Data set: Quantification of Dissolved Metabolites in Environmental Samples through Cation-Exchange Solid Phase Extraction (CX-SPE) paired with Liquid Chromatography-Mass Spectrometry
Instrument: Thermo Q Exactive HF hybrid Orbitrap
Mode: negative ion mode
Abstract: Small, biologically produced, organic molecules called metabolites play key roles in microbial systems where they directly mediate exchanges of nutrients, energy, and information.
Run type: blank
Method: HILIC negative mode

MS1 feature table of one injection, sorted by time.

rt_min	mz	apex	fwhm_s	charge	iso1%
20.28	96.987	5.3e4	86	-	-
20.30	161.083	1.1e5	79	-	-
20.30	200.058	8.3e4	29	-	-
20.30	347.887	6.7e4	34	-	-
20.30	212.132	5.3e4	152	-	-
20.30	227.607	5.2e4	34	-	-
20.31	141.001	8.7e4	77	-	-
20.31	142.040	8.5e4	79	-	-
20.31	114.935	7.8e4	14	-	-
20.31	93.020	4.5e4	20	-	-
20.33	370.864	8.0e4	79	-	-
20.33	61.009	4.3e4	16	-	-
20.35	125.899	5.3e4	82	-	-
20.36	102.055	5.4e4	89	-	-
20.36	188.094	5.0e4	21	-	-
20.40	212.018	4.8e4	142	-	-
20.41	160.051	2.3e5	18	1	10
20.41	228.089	1.1e5	30	-	-
20.41	164.082	1.1e5	121	-	-
20.41	165.041	7.7e4	16	-	-
20.41	239.105	6.3e4	21	-	-
20.41	267.101	4.9e4	80	-	-
20.41	258.100	4.3e4	25	-	-
20.41	197.083	4.3e4	10	-	-
20.43	61.996	2.9e5	12	-	-
20.43	110.043	1.5e5	124	-	-
20.43	61.017	1.2e5	9	-	-
20.43	173.957	1.2e5	239	-	-
20.43	225.090	9.4e4	29	-	-
20.43	72.008	9.2e4	88	-	-
20.43	310.878	8.8e4	130	-	-
20.43	217.073	8.1e4	21	-	-
20.43	241.085	7.3e4	24	-	-
20.43	147.056	7.0e4	25	-	-
20.43	211.074	6.9e4	16	-	-
20.43	229.085	6.9e4	7	-	-
20.43	148.062	6.3e4	27	-	-
20.43	237.090	5.9e4	62	-	-
20.43	283.639	5.7e4	957	-	-
20.43	170.047	5.5e4	17	-	-
20.43	125.071	5.2e4	42	-	-
20.43	215.094	4.9e4	80	-	-
20.43	108.032	4.2e4	130	-	-
20.45	188.939	3.5e5	375	-	-
20.46	228.070	4.7e4	89	-	-
20.48	208.935	8.7e4	109	-	-
20.48	157.086	4.4e4	57	-	-
20.50	294.904	3.4e5	229	-	-
20.50	61.036	6.4e4	73	-	-
20.50	96.044	5.0e4	80	-	-
20.51	400.869	2.0e5	130	-	-
20.51	122.071	5.8e4	40	-	-
20.53	114.935	7.3e4	9	-	-
20.53	168.077	6.5e4	117	-	-
20.53	365.870	5.4e4	40	-	-
20.53	153.066	5.3e4	72	-	-
20.53	262.908	4.3e4	14	-	-
20.53	112.014	4.2e4	37	-	-
20.55	136.014	4.3e4	22	-	-
20.58	173.035	5.9e4	149	-	-
20.61	334.897	2.8e5	215	-	-
20.61	219.089	7.6e4	46	-	-
20.61	188.046	4.4e4	43	-	-
20.63	84.027	9.3e4	125	-	-
20.63	180.041	5.2e4	28	-	-
20.63	124.059	4.4e4	73	-	-
20.66	172.051	9.2e4	52	-	-
20.66	128.034	8.2e4	108	-	-
20.66	114.935	6.6e4	11	-	-
20.66	230.069	6.0e4	44	-	-
20.66	119.043	4.2e4	136	-	-
20.68	146.965	7.9e4	77	-	-
20.68	227.603	4.4e4	12	-	-
20.68	234.100	4.1e4	101	-	-
20.69	139.937	4.3e4	139	-	-
20.71	87.008	1.0e5	182	-	-
20.74	71.013	6.7e4	195	-	-
20.76	330.871	1.1e5	149	-	-
20.78	436.836	7.1e4	43	-	-
20.78	242.105	6.1e4	12	-	-
20.78	151.070	4.9e4	27	-	-
20.81	226.054	2.3e5	535	-	-
20.81	205.486	9.4e4	22	-	-
20.81	114.935	6.7e4	10	-	-
20.83	61.996	2.6e5	19	-	-
20.83	61.017	1.2e5	8	-	-
20.83	174.042	4.2e4	19	-	-
20.86	133.059	1.3e5	119	-	-
20.86	183.067	1.2e5	47	-	-
20.86	61.027	5.3e4	16	-	-
20.86	222.915	4.8e4	53	-	-
20.87	139.006	8.1e4	220	-	-
20.87	115.050	6.3e4	56	-	-
20.94	115.029	8.5e4	15	-	-
20.99	226.074	6.3e4	80	-	-
20.99	298.914	4.3e4	57	-	-
21.01	61.997	2.5e5	4	-	-
21.01	114.935	9.7e4	33	-	-
21.01	227.601	4.3e4	31	-	-
21.04	96.976	3.4e5	30	-	-
21.04	155.946	5.6e4	16	-	-
21.06	61.027	6.0e4	13	-	-
21.07	61.017	5.4e4	8	-	-
21.09	101.060	3.1e5	166	-	-
21.16	93.028	4.3e4	120	-	-
21.17	198.078	1.9e5	63	-	-
21.17	115.076	1.7e5	455	-	-
21.17	134.072	1.5e5	119	-	-
21.17	138.030	1.5e5	63	-	-
21.19	133.040	2.1e5	80	-	-
21.19	139.051	2.0e5	114	-	-
21.19	174.067	1.4e5	101	-	-
21.19	135.019	9.0e4	83	-	-
21.19	169.052	8.3e4	23	-	-
21.19	177.041	7.4e4	65	-	-
21.19	190.062	7.1e4	34	-	-
21.19	176.057	6.9e4	27	-	-
21.19	220.084	6.7e4	23	-	-
21.19	218.068	6.4e4	31	-	-
21.19	122.024	4.8e4	35	-	-
21.19	172.071	4.7e4	14	-	-
21.21	119.024	2.7e5	119	-	-
21.21	119.061	1.2e5	119	-	-
21.21	112.039	1.1e5	89	-	-
21.21	92.032	8.4e4	91	-	-
21.21	174.042	5.4e4	6	-	-
21.22	118.951	4.1e4	220	-	-
21.24	61.011	5.6e4	11	-	-
21.24	61.027	5.5e4	14	-	-
21.26	147.067	3.6e5	119	-	-
21.26	111.055	3.4e5	120	-	-
21.26	111.019	3.3e5	113	-	-
21.26	137.035	3.1e5	120	-	-
21.26	161.046	2.9e5	81	-	-
21.26	177.078	2.9e5	174	-	-
21.26	187.062	2.9e5	115	-	-
21.26	173.046	2.6e5	23	-	-
21.26	146.035	2.6e5	63	-	-
21.26	140.046	2.6e5	43	-	-
21.26	144.056	2.5e5	89	-	-
21.26	152.046	2.5e5	72	-	-
21.26	202.073	2.5e5	63	-	-
21.26	166.062	2.4e5	80	-	-
21.26	190.073	2.3e5	119	-	-
21.26	146.072	2.2e5	119	-	-
21.26	114.019	2.1e5	137	-	-
21.26	94.004	2.1e5	8	-	-
21.26	216.089	2.1e5	119	-	-
21.26	201.078	2.0e5	33	-	-
21.26	67.029	2.0e5	63	-	-
21.26	94.029	1.9e5	93	-	-
21.26	123.019	1.9e5	63	-	-
21.26	150.030	1.8e5	81	-	-
21.26	96.056	1.8e5	174	-	-
21.26	173.083	1.8e5	80	-	-
21.26	127.050	1.8e5	81	-	-
21.26	84.019	1.7e5	90	-	-
21.26	193.073	1.6e5	89	-	-
21.26	179.057	1.6e5	62	-	-
21.26	135.030	1.5e5	23	-	-
21.26	104.024	1.4e5	30	-	-
21.26	188.057	1.3e5	63	-	-
21.26	165.078	1.2e5	57	-	-
21.26	154.062	1.2e5	71	-	-
21.26	151.062	1.2e5	78	-	-
21.26	191.094	1.2e5	80	-	-
21.26	203.094	1.1e5	26	-	-
21.26	156.056	1.1e5	63	-	-
21.26	174.078	1.1e5	47	-	-
21.26	117.020	1.1e5	10	-	-
21.26	176.046	1.0e5	57	-	-
21.26	147.031	1.0e5	14	-	-
21.26	158.035	1.0e5	25	-	-
21.26	162.030	1.0e5	25	-	-
21.26	126.030	1.0e5	15	-	-
21.26	204.089	9.7e4	63	-	-
21.26	243.100	9.5e4	38	-	-
21.26	232.084	9.3e4	24	-	-
21.26	135.067	9.2e4	43	-	-
21.26	162.078	8.8e4	136	-	-
21.26	199.062	8.8e4	35	-	-
21.26	176.082	8.6e4	24	-	-
21.26	95.060	8.1e4	27	-	-
21.26	182.057	8.0e4	15	-	-
21.26	141.030	7.8e4	83	-	-
21.26	207.089	7.7e4	18	-	-
21.26	153.030	7.7e4	25	-	-
21.26	246.100	7.7e4	14	-	-
21.26	155.036	7.5e4	10	-	-
21.26	117.045	7.2e4	63	-	-
21.26	182.047	7.2e4	18	-	-
21.26	168.041	7.1e4	28	-	-
21.26	93.045	6.9e4	29	-	-
21.26	119.035	6.6e4	19	-	-
21.26	181.073	6.4e4	19	-	-
21.26	96.019	5.8e4	25	-	-
21.26	192.078	5.7e4	50	-	-
21.26	189.041	5.7e4	25	-	-
21.26	152.082	5.2e4	13	-	-
21.26	164.057	5.0e4	81	-	-
21.26	84.044	4.9e4	26	-	-
21.26	149.083	4.9e4	17	-	-
21.26	188.046	4.7e4	24	-	-
21.26	227.058	4.5e4	41	-	-
21.26	209.068	4.4e4	36	-	-
21.26	186.067	4.4e4	26	-	-
21.26	256.086	4.2e4	46	-	-
21.27	189.078	3.6e5	121	-	-
21.27	97.040	3.5e5	107	-	-
21.27	138.067	3.3e5	161	-	-
21.27	116.024	2.3e5	120	-	-
21.27	172.062	2.1e5	119	-	-
21.27	184.063	1.6e5	62	-	-
21.27	85.040	1.3e5	171	-	-
21.27	129.030	1.1e5	113	-	-
21.27	137.046	1.1e5	15	-	-
21.27	110.024	1.1e5	119	-	-
21.27	158.047	1.0e5	63	-	-
21.27	159.031	9.3e4	33	-	-
21.27	99.055	8.2e4	32	-	-
21.27	149.035	8.2e4	26	-	-
21.27	94.040	6.7e4	25	-	-
21.27	244.084	5.4e4	77	-	-
21.27	126.019	5.2e4	84	-	-
21.27	61.004	4.8e4	14	-	-
21.27	112.051	4.6e4	49	-	-
21.27	212.131	4.2e4	19	-	-
21.29	101.023	1.6e5	283	-	-
21.29	240.089	5.6e4	56	-	-
21.31	506.833	4.8e4	148	-	-
21.32	61.017	1.2e5	18	-	-
21.32	158.072	7.8e4	103	-	-
21.32	255.101	7.1e4	39	-	-
21.34	135.056	1.7e5	119	-	-
21.34	101.035	9.6e4	114	-	-
21.34	87.019	7.8e4	187	-	-
21.34	143.071	6.6e4	86	-	-
21.34	116.959	6.3e4	154	-	-
21.34	190.955	5.0e4	44	-	-
21.40	178.934	5.6e4	35	-	-
21.42	61.027	5.0e4	7	-	-
21.44	110.939	4.4e4	68	-	-
21.45	144.975	1.8e5	346	-	-
21.45	244.906	1.1e5	171	-	-
21.45	129.055	8.8e4	88	-	-
21.45	440.862	8.5e4	115	-	-
21.45	155.046	6.3e4	30	-	-
21.45	350.871	5.9e4	8	-	-
21.45	218.105	5.4e4	9	-	-
21.45	227.597	4.6e4	22	-	-
21.45	221.068	4.6e4	36	-	-
21.47	149.046	3.5e5	121	1	8
21.47	186.078	3.1e5	183	-	-
21.47	61.996	2.9e5	13	-	-
21.47	164.046	2.4e5	82	-	-
21.47	113.035	2.2e5	90	-	-
21.47	152.046	1.9e5	11	-	-
21.47	90.970	1.8e5	187	-	-
21.47	178.062	1.6e5	25	-	-
21.47	268.925	1.5e5	184	-	-
21.47	108.056	1.4e5	150	-	-
21.47	98.035	1.4e5	96	-	-
21.47	191.057	1.3e5	9	-	-
21.47	205.073	1.3e5	89	-	-
21.47	151.051	1.2e5	33	-	-
21.47	108.039	1.2e5	79	-	-
21.47	160.062	1.1e5	36	-	-
21.47	112.985	1.1e5	341	-	-
21.47	203.057	8.1e4	9	-	-
21.47	180.077	8.0e4	31	-	-
21.47	230.105	7.6e4	36	-	-
21.47	141.066	7.5e4	116	-	-
21.47	143.035	7.3e4	11	-	-
21.47	185.046	5.7e4	35	-	-
21.47	164.065	5.6e4	31	-	-
21.47	116.034	5.6e4	73	-	-
21.47	206.068	4.5e4	57	-	-
21.49	166.957	2.2e5	376	-	-
21.49	94.992	1.8e5	185	-	-
21.49	88.003	6.9e4	58	-	-
21.49	187.098	4.8e4	78	-	-
21.49	377.984	4.7e4	106	-	-
21.50	121.029	1.6e5	282	-	-
21.50	129.091	9.1e4	383	-	-
